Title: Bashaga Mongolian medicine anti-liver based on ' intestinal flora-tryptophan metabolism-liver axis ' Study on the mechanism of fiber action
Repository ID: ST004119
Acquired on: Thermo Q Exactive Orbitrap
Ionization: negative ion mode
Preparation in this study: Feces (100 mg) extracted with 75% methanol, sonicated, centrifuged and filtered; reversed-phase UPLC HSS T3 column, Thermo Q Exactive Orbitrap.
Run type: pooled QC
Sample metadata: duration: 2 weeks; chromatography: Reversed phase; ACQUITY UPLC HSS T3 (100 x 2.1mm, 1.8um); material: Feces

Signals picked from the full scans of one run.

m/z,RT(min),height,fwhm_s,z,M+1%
233.953,2.22,5.3e4,9,-,-
331.916,2.22,4.5e4,15,-,-
292.966,2.22,4.4e4,11,-,-
296.089,2.22,4.0e4,13,-,-
130.050,2.22,3.9e4,9,-,-
256.003,2.22,3.8e4,11,-,-
236.068,2.22,3.2e4,9,-,-
270.936,2.22,3.2e4,9,-,-
137.035,2.26,3.4e5,11,-,-
221.950,2.26,3.1e5,11,-,-
207.051,2.26,1.6e5,19,-,-
272.089,2.26,1.5e5,15,-,-
240.924,2.26,1.3e5,9,-,-
175.060,2.26,1.2e5,13,-,-
293.974,2.26,1.2e5,9,-,-
267.955,2.26,7.9e4,9,-,-
295.939,2.26,7.6e4,13,-,-
511.178,2.26,7.4e4,11,-,-
284.958,2.26,7.4e4,9,-,-
185.056,2.26,6.2e4,15,-,-
312.953,2.26,6.1e4,9,-,-
143.045,2.26,5.9e4,9,-,-
284.945,2.26,3.6e4,9,-,-
306.976,2.26,3.4e4,17,-,-
297.937,2.26,3.3e4,9,-,-
223.937,2.26,3.0e4,11,-,-
179.910,2.26,2.5e4,9,-,-
282.866,2.29,1.1e5,9,-,-
284.863,2.29,8.6e4,9,-,-
303.936,2.29,5.9e4,9,-,-
201.124,2.29,4.5e4,11,-,-
231.895,2.29,3.6e4,39,-,-
116.923,2.29,3.5e4,26,-,-
219.845,2.29,3.1e4,9,-,-
162.913,2.29,3.1e4,13,-,-
286.860,2.29,3.0e4,9,-,-
199.804,2.33,4.6e5,13,-,-
241.899,2.33,3.0e5,13,-,-
161.913,2.33,3.0e5,15,-,-
226.824,2.33,2.4e5,11,-,-
178.833,2.33,2.3e5,11,-,-
209.949,2.33,1.9e5,11,-,-
195.905,2.33,1.7e5,11,-,-
125.872,2.33,1.7e5,13,-,-
307.856,2.33,1.6e5,11,-,-
157.862,2.33,1.2e5,13,-,-
240.902,2.33,1.2e5,9,-,-
145.930,2.33,1.1e5,55,-,-
189.865,2.33,6.8e4,13,-,-
262.858,2.33,6.7e4,13,-,-
148.918,2.33,5.0e4,45,-,-
160.892,2.33,4.8e4,47,-,-
233.930,2.33,3.4e4,11,-,-
205.935,2.33,3.4e4,9,-,-
201.906,2.33,3.0e4,11,-,-
261.851,2.37,2.0e5,13,-,-
252.916,2.37,2.0e5,13,-,-
224.921,2.37,1.4e5,17,-,-
352.854,2.37,1.1e5,11,-,-
278.853,2.37,8.6e4,11,-,-
225.897,2.37,8.6e4,11,-,-
199.851,2.37,6.9e4,45,-,-
324.846,2.37,6.1e4,11,-,-
309.857,2.37,6.0e4,11,-,-
241.882,2.37,4.8e4,9,-,-
163.940,2.37,4.8e4,43,-,-
217.860,2.37,4.6e4,11,-,-
200.858,2.37,3.9e4,9,-,-
280.869,2.37,3.6e4,11,-,-
207.832,2.37,2.9e4,11,-,-
229.916,2.37,2.5e4,9,-,-
178.977,2.37,2.4e4,9,-,-
147.029,2.40,3.9e5,17,-,-
257.971,2.44,4.6e5,8,-,-
390.014,2.44,4.3e5,10,-,-
326.092,2.44,4.2e5,10,-,-
399.115,2.44,4.1e5,10,-,-
260.114,2.44,4.0e5,8,-,-
152.022,2.44,3.9e5,6,-,-
361.126,2.44,3.5e5,10,-,-
545.172,2.44,2.9e5,8,-,-
473.152,2.44,2.7e5,10,-,-
301.104,2.44,2.7e5,17,-,-
320.045,2.44,2.7e5,10,-,-
236.023,2.44,2.6e5,10,-,-
266.947,2.44,2.4e5,6,-,-
144.922,2.44,2.4e5,23,-,-
296.956,2.44,2.3e5,6,-,-
561.168,2.44,2.3e5,8,-,-
665.214,2.44,2.3e5,10,-,-
179.001,2.44,2.2e5,12,-,-
635.204,2.44,2.2e5,8,-,-
723.220,2.44,2.1e5,10,-,-
591.178,2.44,2.1e5,8,-,-
171.910,2.44,2.0e5,66,-,-
677.213,2.44,2.0e5,15,-,-
603.178,2.44,1.9e5,10,-,-
187.072,2.44,1.7e5,12,-,-
711.220,2.44,1.6e5,8,-,-
198.088,2.44,1.6e5,10,-,-
681.209,2.44,1.6e5,13,-,-
129.018,2.44,1.5e5,17,-,-
767.245,2.44,1.5e5,8,-,-
519.157,2.44,1.5e5,10,-,-
341.109,2.44,1.5e5,10,-,-
132.922,2.44,1.5e5,17,-,-
100.932,2.44,1.5e5,91,-,-
503.162,2.44,1.4e5,8,-,-
563.183,2.44,1.4e5,8,-,-
405.116,2.44,1.4e5,8,-,-
201.051,2.44,1.3e5,8,-,-
809.256,2.44,1.3e5,8,-,-
813.252,2.44,1.3e5,8,-,-
300.121,2.44,1.3e5,12,-,-
608.168,2.44,1.3e5,10,-,-
413.131,2.44,1.3e5,12,-,-
401.131,2.44,1.3e5,8,-,-
735.220,2.44,1.2e5,10,-,-
740.210,2.44,1.2e5,8,-,-
358.162,2.44,1.1e5,19,-,-
258.110,2.44,1.1e5,10,-,-
698.200,2.44,1.1e5,10,-,-
797.255,2.44,1.0e5,8,-,-
418.120,2.44,1.0e5,8,-,-
295.104,2.44,9.3e4,12,-,-
296.081,2.44,9.0e4,10,-,-
185.092,2.44,8.9e4,10,-,-
246.135,2.44,8.6e4,8,-,-
663.108,2.44,7.2e4,6,-,-
728.210,2.44,7.2e4,13,-,-
843.260,2.44,6.3e4,6,-,-
160.024,2.44,6.3e4,13,-,-
113.925,2.44,5.5e4,90,-,-
269.126,2.47,4.4e5,8,-,-
320.099,2.47,4.2e5,10,-,-
154.050,2.47,3.9e5,10,-,-
279.018,2.47,3.8e5,12,-,-
108.019,2.47,3.0e5,8,-,-
222.044,2.47,2.9e5,8,-,-
281.034,2.47,2.8e5,8,-,-
232.082,2.47,2.6e5,17,-,-
170.045,2.47,2.6e5,12,-,-
260.078,2.47,2.5e5,12,-,-
216.051,2.47,2.3e5,10,-,-
152.034,2.47,2.3e5,10,-,-
234.008,2.47,2.3e5,12,-,-
289.141,2.47,2.1e5,12,-,-
237.007,2.47,2.0e5,10,-,-
266.079,2.47,1.9e5,8,-,-
270.110,2.47,1.9e5,10,-,-
302.136,2.47,1.9e5,17,-,-
321.049,2.47,1.8e5,8,-,-
291.018,2.47,1.8e5,12,-,-
335.092,2.47,1.8e5,17,-,-
452.141,2.47,1.7e5,8,-,-
243.099,2.47,1.7e5,14,-,-
227.023,2.47,1.7e5,8,-,-
207.033,2.47,1.6e5,8,-,-
168.066,2.47,1.5e5,10,-,-
249.007,2.47,1.5e5,12,-,-
177.076,2.47,1.5e5,10,-,-
347.110,2.47,1.5e5,8,-,-
333.131,2.47,1.4e5,10,-,-
253.039,2.47,1.4e5,12,-,-
244.083,2.47,1.3e5,25,-,-
228.099,2.47,1.3e5,17,-,-
159.029,2.47,1.3e5,10,-,-
261.008,2.47,1.3e5,12,-,-
313.141,2.47,1.2e5,10,-,-
189.040,2.47,1.2e5,12,-,-
190.071,2.47,1.2e5,10,-,-
164.034,2.47,1.2e5,10,-,-
216.099,2.47,1.1e5,8,-,-
339.094,2.47,1.1e5,10,-,-
271.130,2.47,1.1e5,12,-,-
246.062,2.47,1.0e5,12,-,-
221.066,2.47,1.0e5,15,-,-
299.136,2.47,9.1e4,8,-,-
383.120,2.47,8.3e4,10,-,-
239.023,2.47,8.0e4,10,-,-
347.056,2.47,7.8e4,8,-,-
336.076,2.47,7.6e4,25,-,-
318.083,2.47,7.3e4,12,-,-
276.073,2.47,7.2e4,17,-,-
248.078,2.47,7.0e4,8,-,-
347.146,2.47,6.8e4,34,-,-
309.029,2.47,6.8e4,8,-,-
365.066,2.47,6.6e4,10,-,-
220.082,2.47,5.8e4,10,-,-
277.002,2.47,5.6e4,10,-,-
331.152,2.47,5.4e4,10,-,-
287.982,2.51,3.5e5,8,-,-
251.023,2.51,3.4e5,14,-,-
307.097,2.51,3.2e5,10,1,23
781.225,2.51,2.8e5,12,1,32
356.084,2.51,2.4e5,8,-,-
357.050,2.51,2.3e5,10,-,-
222.992,2.51,2.0e5,10,-,-
224.093,2.51,1.9e5,10,-,-
223.028,2.51,1.7e5,12,-,-
203.056,2.51,1.7e5,14,-,-
282.085,2.51,1.6e5,10,-,-
321.029,2.51,1.3e5,8,-,-
284.125,2.51,1.2e5,12,-,-
595.108,2.51,1.2e5,8,-,-
305.081,2.51,1.2e5,19,-,-
215.056,2.51,1.2e5,27,-,-
265.039,2.51,1.2e5,23,-,-
195.033,2.51,1.1e5,10,-,-
274.141,2.51,1.1e5,25,-,-
296.100,2.51,1.1e5,8,-,-
287.125,2.51,1.0e5,17,-,-
254.078,2.51,1.0e5,17,-,-
231.098,2.51,9.9e4,12,-,-
333.029,2.51,9.4e4,27,-,-
308.045,2.51,9.3e4,17,-,-
359.157,2.51,9.3e4,10,-,-
332.147,2.51,8.3e4,10,-,-
258.062,2.51,8.1e4,19,-,-
242.115,2.51,7.8e4,12,-,-
323.099,2.51,7.5e4,10,-,-
272.126,2.51,6.6e4,8,-,-
330.131,2.51,6.2e4,10,-,-
256.094,2.51,6.1e4,14,-,-
325.115,2.51,5.9e4,17,-,-
283.049,2.51,5.7e4,12,-,-
230.067,2.54,4.5e5,14,-,-
273.073,2.54,4.4e5,8,-,-
355.125,2.54,3.7e5,12,-,-
204.087,2.54,3.0e5,10,-,-
248.023,2.54,2.9e5,12,-,-
839.230,2.54,2.8e5,8,-,-
221.012,2.54,2.6e5,13,-,-
272.078,2.54,2.1e5,14,-,-
120.044,2.54,2.1e5,17,-,-
316.151,2.54,1.7e5,19,-,-
267.055,2.54,1.7e5,17,-,-
235.028,2.54,1.6e5,12,-,-
218.067,2.54,1.6e5,10,-,-
173.092,2.54,1.6e5,12,-,-
250.039,2.54,1.6e5,19,-,-
677.178,2.54,1.5e5,10,-,-
194.082,2.54,1.5e5,6,-,-
529.141,2.54,1.4e5,10,-,-
515.126,2.54,1.4e5,8,-,-
240.099,2.54,1.3e5,8,-,-
234.098,2.54,1.3e5,12,-,-
275.079,2.54,1.3e5,8,-,-
237.044,2.54,1.2e5,25,-,-
217.017,2.54,1.2e5,21,-,-
319.097,2.54,1.2e5,8,-,-
321.076,2.54,1.1e5,12,-,-
277.039,2.54,1.1e5,25,-,-
210.088,2.54,1.1e5,12,-,-
247.028,2.54,1.1e5,29,-,-
307.050,2.54,1.1e5,15,-,-
346.162,2.54,9.6e4,15,-,-
314.136,2.54,9.4e4,23,-,-
290.034,2.54,9.2e4,23,-,-
485.151,2.54,8.8e4,10,-,-
306.120,2.54,8.6e4,10,-,-
315.120,2.54,8.5e4,15,-,-
130.050,2.54,8.3e4,14,-,-
301.152,2.54,8.3e4,8,-,-
233.066,2.54,8.2e4,12,-,-
318.167,2.54,8.0e4,19,-,-
243.135,2.54,7.6e4,14,-,-
241.119,2.54,7.5e4,27,-,-
326.136,2.54,7.1e4,13,-,-
199.072,2.54,7.0e4,8,-,-
283.130,2.54,6.5e4,21,-,-
276.055,2.54,6.4e4,34,-,-
302.089,2.54,6.4e4,23,-,-
261.062,2.54,6.3e4,29,-,-
288.073,2.54,6.1e4,15,-,-
328.151,2.54,6.0e4,19,-,-
234.992,2.54,5.6e4,12,-,-
125.023,2.54,5.4e4,10,-,-
215.067,2.54,5.0e4,15,-,-
334.061,2.54,4.9e4,17,-,-
299.089,2.54,4.7e4,8,-,-
379.107,2.57,5.1e5,10,-,-
108.044,2.57,3.3e5,10,-,-
264.969,2.57,2.4e5,13,-,-
276.018,2.57,2.2e5,13,-,-
291.055,2.57,2.2e5,10,-,-
281.971,2.57,2.0e5,10,-,-
174.076,2.57,1.9e5,13,-,-
492.184,2.57,1.8e5,8,-,-
364.126,2.57,1.8e5,8,-,-
207.077,2.57,1.8e5,6,-,-
205.071,2.57,1.6e5,13,-,-
278.034,2.57,1.5e5,21,-,-
209.012,2.57,1.4e5,14,-,-
285.109,2.57,1.2e5,23,-,-
196.025,2.57,1.2e5,10,-,-
230.114,2.57,1.1e5,10,-,-
249.098,2.57,1.0e5,13,-,-
283.068,2.57,9.4e4,8,-,-
234.044,2.57,9.3e4,19,-,-
262.093,2.57,9.1e4,19,-,-
415.172,2.57,8.6e4,15,-,-
263.023,2.57,8.5e4,21,-,-
209.049,2.57,7.2e4,12,-,-
247.040,2.57,7.1e4,10,-,-
333.076,2.57,6.9e4,21,-,-
345.178,2.57,4.5e4,19,-,-
342.131,2.57,4.3e4,15,-,-
186.077,2.61,4.8e5,10,-,-
255.099,2.61,3.2e5,10,-,-
262.039,2.61,2.7e5,13,-,-
303.120,2.61,2.5e5,17,-,-
264.055,2.61,2.0e5,13,-,-
277.086,2.61,2.0e5,10,-,-
417.098,2.61,2.0e5,10,-,-
214.072,2.61,1.9e5,21,-,-
215.103,2.61,1.9e5,19,-,-
291.996,2.61,1.4e5,17,-,-
537.194,2.61,1.4e5,11,-,-
321.156,2.61,1.3e5,21,-,-
125.035,2.61,1.2e5,11,-,-
257.078,2.61,1.2e5,17,-,-
212.056,2.61,1.2e5,25,-,-
478.179,2.61,1.1e5,10,-,-
136.039,2.61,1.0e5,25,-,-
363.142,2.61,9.8e4,10,-,-
239.060,2.61,9.6e4,13,-,-
191.092,2.61,9.2e4,10,-,-
276.109,2.61,8.7e4,23,-,-
373.173,2.61,8.2e4,15,-,-
289.086,2.61,7.8e4,11,-,-
281.114,2.61,7.8e4,44,-,-
306.066,2.61,7.7e4,32,-,-
270.062,2.61,7.6e4,10,-,-
229.035,2.61,7.3e4,15,-,-
292.050,2.61,7.2e4,23,-,-
259.094,2.61,7.1e4,14,-,-
245.067,2.61,7.0e4,23,-,-
247.082,2.61,6.6e4,13,-,-
284.078,2.61,5.6e4,19,-,-
261.098,2.61,4.8e4,23,-,-
184.061,2.64,5.2e5,13,-,-
215.140,2.64,3.8e5,6,-,-
233.012,2.64,3.6e5,8,-,-
220.028,2.64,2.7e5,15,-,-
211.072,2.64,1.6e5,13,-,-
235.119,2.64,1.4e5,19,-,-
298.060,2.64,1.4e5,8,-,-
288.055,2.64,1.4e5,8,-,-
213.124,2.64,1.2e5,8,-,-
316.188,2.64,1.1e5,8,-,-
221.049,2.64,1.1e5,30,-,-
138.019,2.64,1.0e5,21,-,-
293.034,2.64,8.4e4,15,-,-
248.114,2.64,8.1e4,8,-,-
201.040,2.64,8.1e4,13,-,-
387.142,2.64,7.4e4,13,-,-
317.081,2.64,7.1e4,13,-,-
323.171,2.64,6.0e4,8,-,-
204.034,2.64,5.9e4,13,-,-
267.135,2.64,4.6e4,17,-,-
279.099,2.64,3.8e4,8,-,-
173.081,2.68,5.3e5,11,-,-
173.045,2.68,2.4e5,19,-,-
277.119,2.68,1.7e5,8,-,-
171.066,2.68,1.7e5,13,-,-
344.183,2.68,1.6e5,15,-,-
243.051,2.68,1.5e5,13,-,-
242.067,2.68,1.3e5,21,-,-
223.065,2.68,1.1e5,11,-,-
286.003,2.68,1.1e5,15,-,-
244.119,2.68,1.1e5,21,-,-
228.051,2.68,1.1e5,21,-,-
329.136,2.68,1.1e5,17,-,-
179.038,2.68,1.0e5,15,-,-
228.088,2.68,8.8e4,34,-,-
219.087,2.68,8.2e4,13,-,-
239.067,2.68,8.1e4,19,-,-
277.059,2.68,7.5e4,15,-,-
317.135,2.68,7.5e4,23,-,-
279.135,2.68,6.4e4,17,-,-
337.060,2.68,6.1e4,8,-,-
342.167,2.68,6.0e4,34,-,-
347.092,2.68,5.4e4,13,-,-
303.018,2.68,4.4e4,11,-,-
164.071,2.71,4.5e5,8,-,-
246.098,2.71,3.7e5,11,-,-
258.098,2.71,3.6e5,13,-,-
357.080,2.71,3.3e5,8,-,-
215.002,2.71,3.2e5,8,-,-
295.086,2.71,3.1e5,8,-,-
230.960,2.71,3.0e5,8,-,-
188.092,2.71,2.8e5,15,-,-
752.273,2.71,2.3e5,6,-,-
358.199,2.71,2.0e5,15,-,-
271.094,2.71,1.8e5,13,-,-
178.050,2.71,1.8e5,15,-,-
334.141,2.71,1.7e5,11,-,-
230.103,2.71,1.6e5,13,-,-
279.055,2.71,1.6e5,34,-,-
